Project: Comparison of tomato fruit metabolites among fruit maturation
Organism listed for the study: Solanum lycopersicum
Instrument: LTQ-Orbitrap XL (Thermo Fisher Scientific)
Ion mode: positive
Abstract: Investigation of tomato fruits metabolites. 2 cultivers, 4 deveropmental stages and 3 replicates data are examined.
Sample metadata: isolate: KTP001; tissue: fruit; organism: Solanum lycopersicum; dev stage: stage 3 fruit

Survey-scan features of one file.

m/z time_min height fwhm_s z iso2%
269.138 18.30 4.8e4 13 - -
410.145 18.33 5.9e4 11 - -
251.128 18.33 4.2e4 13 - -
436.217 18.36 4.9e4 8 - -
578.166 18.36 3.6e4 21 - -
848.224 18.36 3.4e4 10 - -
578.063 18.39 3.4e4 30 - -
209.154 18.43 1.8e5 11 - -
305.105 18.43 8.5e4 13 1 -
235.176 18.43 4.1e4 51 - -
538.228 18.43 3.9e4 11 - -
297.170 18.43 3.8e4 15 - -
578.079 18.43 3.5e4 23 - -
371.206 18.46 2.5e5 11 1 -
191.143 18.46 5.6e4 13 - -
416.264 18.46 4.1e4 17 - -
578.094 18.46 3.9e4 13 - -
388.233 18.46 3.4e4 23 - -
199.313 18.49 8.1e4 53 - -
350.217 18.49 5.8e4 30 - -
327.074 18.49 4.9e4 23 - -
127.123 18.49 3.5e4 11 - -
399.191 18.52 7.9e4 11 - -
327.067 18.55 4.8e4 9 - -
577.992 18.55 3.7e4 15 - -
586.250 18.55 3.4e4 9 - -
472.175 18.58 4.3e4 11 - -
578.069 18.58 3.7e4 19 - -
577.937 18.61 4.0e4 15 - -
698.302 18.65 1.3e5 11 1 -
215.128 18.65 6.7e4 30 - -
440.191 18.65 6.2e4 11 - -
344.149 18.65 5.6e4 11 - -
536.249 18.65 4.8e4 15 - -
261.112 18.65 3.4e4 9 - -
235.184 18.68 6.4e4 43 - -
578.260 18.68 3.4e4 15 - -
499.123 18.71 2.8e5 11 1 -
195.088 18.71 2.8e5 15 - -
517.134 18.71 2.4e5 9 1 -
1003.404 18.74 4.8e4 11 1 -
320.186 18.77 1.0e5 11 - -
327.077 18.80 4.9e4 13 - -
517.275 18.80 4.3e4 11 - -
435.129 18.83 2.6e5 15 1 -
273.076 18.83 2.0e5 13 1 -
578.140 18.86 4.1e4 22 - -
808.341 18.86 3.5e4 9 - -
303.090 18.89 4.1e4 11 - -
492.244 18.89 3.5e4 15 - -
195.088 18.92 3.0e5 11 - -
772.448 18.92 6.5e4 10 1 -
405.129 18.96 4.1e4 12 - -
610.395 18.99 9.3e4 10 1 -
163.060 18.99 8.0e4 32 - -
235.176 18.99 4.4e4 40 - -
577.926 18.99 3.7e4 8 - -
652.406 19.02 1.7e5 10 1 -
325.113 19.02 1.5e5 12 1 -
457.155 19.02 1.4e5 10 1 -
327.093 19.02 6.5e4 8 - -
432.698 19.02 5.2e4 12 2 -
327.087 19.05 5.4e4 15 - -
1270.607 19.05 4.8e4 10 - -
213.149 19.05 4.2e4 34 - -
810.415 19.09 1.5e5 29 - -
199.307 19.09 7.2e4 13 - -
237.087 19.09 4.0e4 15 - -
327.083 19.12 5.8e4 28 - -
343.102 19.15 1.2e5 11 - -
568.239 19.15 1.1e5 11 1 -
325.092 19.15 8.9e4 11 - -
209.117 19.15 8.0e4 13 - -
163.039 19.15 4.9e4 11 - -
841.351 19.18 9.6e4 13 1 -
578.141 19.18 4.0e4 9 - -
199.310 19.21 7.9e4 17 - -
302.233 19.21 4.0e4 11 - -
695.292 19.24 7.7e4 11 1 -
578.153 19.24 3.9e4 25 - -
632.320 19.27 2.0e5 11 2 -
628.406 19.27 9.2e4 11 1 -
772.448 19.27 4.9e4 10 - -
578.242 19.27 4.3e4 21 - -
578.207 19.27 4.0e4 21 - -
503.191 19.34 5.7e4 13 - -
538.228 19.34 4.3e4 10 - -
492.244 19.37 1.1e5 11 - -
487.124 19.37 5.3e4 10 - -
578.048 19.37 3.5e4 30 - -
287.055 19.40 5.7e4 11 - -
327.087 19.40 5.2e4 8 - -
863.224 19.40 5.0e4 11 1 -
578.343 19.40 3.7e4 29 - -
449.108 19.40 3.7e4 11 - -
199.314 19.43 6.3e4 13 - -
475.217 19.43 4.5e4 10 - -
318.227 19.43 4.2e4 93 - -
517.134 19.47 1.9e5 11 1 -
578.190 19.47 4.7e4 19 - -
578.090 19.47 3.8e4 19 - -
199.311 19.53 8.3e4 23 - -
327.069 19.53 7.0e4 30 - -
578.234 19.53 4.7e4 23 - -
578.159 19.59 3.9e4 17 - -
578.109 19.59 3.7e4 55 - -
327.059 19.65 5.3e4 15 - -
327.077 19.69 4.1e4 19 - -
201.149 19.69 3.5e4 11 - -
404.191 19.72 1.1e5 11 - -
327.067 19.72 8.6e4 8 - -
325.092 19.72 5.8e4 13 - -
577.860 19.72 3.5e4 15 2 -
282.218 19.75 3.0e5 13 1 -
225.112 19.75 1.2e5 17 1 -
387.165 19.75 9.4e4 11 - -
207.102 19.75 7.3e4 13 - -
712.281 19.75 5.1e4 13 - -
567.171 19.75 4.8e4 8 - -
507.150 19.75 3.8e4 9 - -
235.177 19.78 6.6e4 17 - -
665.282 19.81 1.6e5 13 1 -
594.400 19.81 5.0e4 9 - -
124.039 19.81 4.7e4 68 - -
577.952 19.81 4.3e4 47 - -
577.883 19.84 4.2e4 21 - -
199.312 19.91 6.3e4 19 - -
695.292 20.06 2.9e5 11 1 9
677.282 20.06 2.0e5 11 1 -
167.013 20.06 5.1e4 105 - -
814.459 20.09 2.2e5 10 1 13
295.102 20.09 1.6e5 13 1 -
644.320 20.09 8.3e4 9 2 -
652.406 20.09 5.4e4 8 1 -
578.085 20.09 4.0e4 42 - -
610.395 20.12 1.4e5 11 1 -
325.113 20.12 8.9e4 11 - -
457.155 20.12 6.7e4 10 - -
1066.543 20.12 5.6e4 8 - -
542.288 20.12 4.5e4 13 2 -
577.939 20.12 3.6e4 23 - -
577.898 20.12 3.5e4 26 - -
130.008 20.15 4.4e4 99 - -
130.526 20.15 4.1e4 56 - -
578.030 20.15 3.9e4 13 - -
199.313 20.19 7.2e4 36 - -
577.853 20.22 3.5e4 21 - -
309.988 20.25 3.4e4 10 - -
388.175 20.25 3.4e4 11 - -
209.117 20.28 9.3e4 11 - -
568.239 20.28 5.2e4 10 - -
406.207 20.28 4.6e4 10 - -
327.086 20.28 4.4e4 23 - -
457.207 20.38 2.6e5 13 1 -
290.142 20.38 4.5e4 11 - -
439.196 20.41 4.7e4 11 - -
199.314 20.44 7.2e4 17 - -
260.222 20.44 4.0e4 11 - -
578.058 20.44 3.7e4 11 - -
578.018 20.44 3.6e4 30 - -
374.196 20.50 6.9e4 13 - -
536.249 20.50 5.2e4 13 - -
841.351 20.54 6.7e4 15 - -
376.106 20.57 7.1e4 13 - -
318.191 20.57 5.6e4 59 - -
364.233 20.57 4.3e4 80 - -
578.174 20.57 3.5e4 23 - -
152.071 20.60 3.5e4 40 - -
578.040 20.66 3.8e4 25 - -
592.384 20.69 7.7e4 11 1 -
199.304 20.69 5.5e4 10 - -
435.129 20.69 4.7e4 13 - -
325.092 20.69 4.3e4 10 - -
538.218 20.72 1.2e5 15 1 -
235.176 20.72 5.1e4 10 - -
695.292 20.72 5.1e4 13 1 -
637.333 20.72 4.6e4 12 - -
163.039 20.76 9.3e4 11 - -
702.261 20.76 6.1e4 11 - -
578.191 20.76 3.6e4 23 - -
327.071 20.79 6.1e4 15 - -
578.348 20.79 4.8e4 17 - -
110.060 20.82 4.8e4 23 - -
976.512 20.82 3.7e4 13 1 -
235.186 20.82 3.7e4 47 - -
273.170 20.82 3.4e4 15 - -
295.102 20.85 2.8e5 13 - -
643.312 20.85 2.1e5 9 2 -
650.390 20.85 1.2e5 11 1 -
457.155 20.85 1.2e5 11 - -
1268.591 20.85 4.7e4 7 1 -
578.276 20.85 4.5e4 11 - -
578.300 20.85 4.0e4 9 - -
830.453 20.85 3.7e4 13 - -
199.308 20.88 8.0e4 19 - -
199.300 20.91 8.2e4 17 - -
578.217 20.91 5.2e4 31 - -
199.305 20.94 7.5e4 21 - -
644.319 20.94 5.2e4 17 2 -
578.054 20.94 3.5e4 9 - -
209.154 20.97 1.0e5 15 - -
235.175 20.97 3.8e4 45 - -
502.265 20.97 3.6e4 13 - -
151.112 21.01 3.8e4 15 - -
578.064 21.01 3.5e4 37 - -
235.177 21.04 5.9e4 10 - -
659.325 21.04 5.3e4 13 2 -
102.093 21.04 3.7e4 8 - -
578.111 21.04 3.6e4 23 - -
388.175 21.07 1.2e5 11 1 -
550.228 21.07 7.2e4 22 1 -
392.288 21.07 5.3e4 244 - -
533.283 21.07 4.5e4 13 - -
592.385 21.10 8.6e4 11 1 -
334.222 21.17 4.5e4 58 - -
145.050 21.23 2.8e5 246 - -
442.859 21.23 4.7e4 10 - -
241.143 21.23 3.7e4 30 - -
670.416 21.26 3.0e5 10 1 -
578.102 21.26 7.1e4 23 - -
1101.696 21.26 5.1e4 44 - -
839.335 21.26 3.8e4 7 - -
578.133 21.29 6.9e4 13 - -
190.059 21.29 5.5e4 26 - -
563.786 21.29 5.4e4 9 - -
235.177 21.29 5.2e4 25 - -
578.004 21.29 4.8e4 16 - -
190.048 21.29 4.4e4 7 - -
679.297 21.29 4.2e4 9 - -
641.271 21.29 4.0e4 60 - -
814.487 21.31 1.1e5 13 1 -
577.991 21.31 7.1e4 18 - -
190.051 21.31 6.0e4 23 - -
295.110 21.31 5.6e4 14 - -
295.095 21.31 5.6e4 8 - -
578.087 21.31 5.4e4 20 - -
818.412 21.31 5.1e4 18 2 -
644.293 21.31 3.9e4 9 - -
578.075 21.31 3.8e4 10 - -
190.027 21.31 3.7e4 23 - -
815.424 21.31 3.4e4 9 - -
473.754 21.34 2.6e5 11 2 -
442.180 21.34 2.4e5 8 3 -
810.415 21.34 2.2e5 26 2 -
488.759 21.34 2.1e5 13 2 -
646.798 21.34 2.0e5 11 2 -
407.733 21.34 1.9e5 9 2 -
677.783 21.34 1.7e5 11 2 -
976.511 21.34 1.7e5 13 1 -
662.766 21.34 1.6e5 13 2 -
569.786 21.34 1.5e5 9 2 -
525.286 21.34 1.3e5 9 2 -
133.050 21.34 1.0e5 11 - -
327.091 21.34 9.8e4 9 - -
872.421 21.34 9.8e4 11 2 -
647.786 21.34 8.6e4 13 2 -
670.788 21.34 8.4e4 13 2 -
223.060 21.34 8.0e4 13 - -
578.160 21.34 7.3e4 9 - -
657.328 21.34 6.9e4 16 2 -
431.530 21.34 6.6e4 14 3 -
271.081 21.34 6.6e4 13 - -
141.179 21.34 6.3e4 8 - -
578.054 21.34 6.3e4 31 - -
847.407 21.34 4.9e4 9 3 -
190.076 21.34 4.8e4 26 - -
578.184 21.34 4.8e4 26 - -
645.294 21.34 4.7e4 9 - -
327.101 21.34 4.4e4 13 - -
277.092 21.34 4.4e4 9 - -
198.510 21.34 4.1e4 32 - -
190.087 21.34 3.9e4 24 - -
654.785 21.34 3.7e4 11 2 -
190.029 21.34 3.4e4 8 - -
635.807 21.37 2.5e5 13 2 -
619.208 21.37 2.3e5 13 1 -
474.233 21.37 1.5e5 14 1 -
414.336 21.37 1.5e5 11 - -
1108.554 21.37 1.2e5 11 1 26
327.081 21.37 1.0e5 19 - -
289.092 21.37 1.0e5 13 - -
657.789 21.37 8.8e4 13 2 -
190.056 21.37 7.6e4 16 - -
814.533 21.37 5.7e4 11 - -
662.262 21.37 5.7e4 13 - -
203.615 21.37 5.6e4 11 - -
190.064 21.37 5.6e4 26 - -
756.453 21.37 5.6e4 11 - -
946.500 21.37 5.3e4 9 - -
190.071 21.37 5.2e4 24 - -
190.037 21.37 5.1e4 23 - -
190.053 21.37 5.1e4 30 - -
190.034 21.37 4.6e4 23 - -
888.496 21.37 4.4e4 9 - -
578.016 21.37 4.3e4 17 - -
421.134 21.37 4.2e4 14 - -
141.290 21.37 4.0e4 8 - -
577.924 21.37 3.7e4 19 - -
1048.533 21.37 3.6e4 13 - -
190.017 21.37 3.6e4 14 - -
190.093 21.37 3.5e4 25 - -
199.310 21.39 1.2e5 24 - -
190.048 21.39 7.0e4 21 - -
190.073 21.39 6.6e4 18 - -
190.062 21.39 6.5e4 24 - -
190.044 21.39 6.3e4 23 - -
190.078 21.39 6.1e4 23 - -
1032.538 21.39 6.1e4 11 1 -
190.041 21.39 5.9e4 21 - -
190.069 21.39 5.7e4 24 - -
190.081 21.39 5.7e4 23 - -
190.084 21.39 5.6e4 23 - -
457.080 21.39 5.4e4 18 - -
755.428 21.39 5.0e4 16 - -
680.034 21.39 5.0e4 18 - -
190.030 21.39 5.0e4 23 - -
190.020 21.39 4.3e4 15 - -
190.096 21.39 4.3e4 23 - -
190.090 21.39 4.3e4 24 - -
1118.723 21.39 4.3e4 29 - -
577.934 21.39 4.1e4 15 - -
190.024 21.39 3.8e4 23 - -
457.128 21.39 3.6e4 9 - -
577.947 21.39 3.6e4 14 - -
191.143 21.42 1.8e5 11 - -
574.374 21.42 1.2e5 13 1 -
327.074 21.42 1.0e5 11 - -
421.186 21.42 1.0e5 11 - -
592.384 21.42 8.1e4 13 - -
190.067 21.42 5.9e4 24 - -
382.838 21.42 5.5e4 13 - -
754.426 21.42 4.0e4 19 - -
435.129 21.44 1.3e5 13 1 -
279.159 21.44 4.3e4 36 - -
539.301 21.44 3.8e4 11 - -
1102.699 21.44 3.6e4 47 - -
209.154 21.47 1.2e5 14 - -
578.263 21.47 4.7e4 13 - -
578.237 21.47 3.4e4 15 - -
578.317 21.50 3.8e4 13 - -
578.295 21.50 3.7e4 5 - -
578.369 21.52 6.1e4 6 - -
536.769 21.52 4.9e4 10 - -
612.411 21.55 1.9e5 10 1 -
543.296 21.55 1.1e5 10 2 -
444.751 21.55 1.0e5 10 2 -
450.358 21.55 1.0e5 10 1 -
525.778 21.55 6.6e4 10 - -
378.730 21.55 6.6e4 13 2 -
363.725 21.55 4.3e4 10 - -
121.101 21.55 3.4e4 141 - -
548.307 21.58 2.1e5 10 2 -
1068.559 21.58 2.1e5 8 1 20
459.757 21.58 5.1e4 10 - -
363.503 21.58 3.5e4 15 - -
199.306 21.61 6.9e4 9 - -
424.197 21.61 6.2e4 11 - -
578.174 21.61 4.3e4 14 - -
675.266 21.61 3.8e4 9 - -
498.254 21.67 4.0e4 11 - -
919.251 21.67 3.6e4 11 - -
578.087 21.67 3.4e4 20 - -
199.308 21.70 7.9e4 18 - -
436.218 21.73 3.5e4 15 - -
578.029 21.76 6.4e4 8 - -
550.228 21.76 4.8e4 13 - -
352.233 21.76 4.4e4 26 - -
889.240 21.80 1.5e5 9 1 -
610.395 21.80 7.2e4 11 - -
135.117 21.80 4.8e4 15 - -
327.100 21.80 4.2e4 13 - -
388.175 21.80 3.9e4 11 - -
677.282 21.83 5.7e4 13 - -
327.087 21.83 5.2e4 21 - -
476.249 21.83 5.0e4 11 - -
750.318 21.86 3.6e4 8 - -
459.222 21.89 1.7e5 11 1 -
235.185 21.89 6.5e4 14 - -
171.102 21.89 5.7e4 43 - -
327.082 21.89 4.7e4 11 - -
374.160 21.89 4.4e4 11 - -
483.128 21.92 5.6e4 7 - -
247.133 21.98 1.1e5 14 1 -
332.279 22.01 1.2e5 10 1 -
265.143 22.01 6.6e4 20 - -
521.129 22.04 9.0e4 10 1 -
578.157 22.07 3.5e4 23 - -
1050.548 22.15 3.0e5 11 1 18
534.291 22.15 2.1e5 11 2 -
432.347 22.15 1.3e5 18 1 -
548.307 22.15 7.7e4 13 2 -
327.093 22.15 7.0e4 24 - -
235.175 22.15 4.1e4 20 - -
199.308 22.18 7.2e4 20 - -
578.190 22.21 4.4e4 13 - -
284.128 22.25 8.7e4 13 - -
199.310 22.25 8.0e4 15 - -
578.275 22.25 5.6e4 15 - -
578.250 22.25 4.8e4 13 - -
578.299 22.25 3.7e4 11 - -
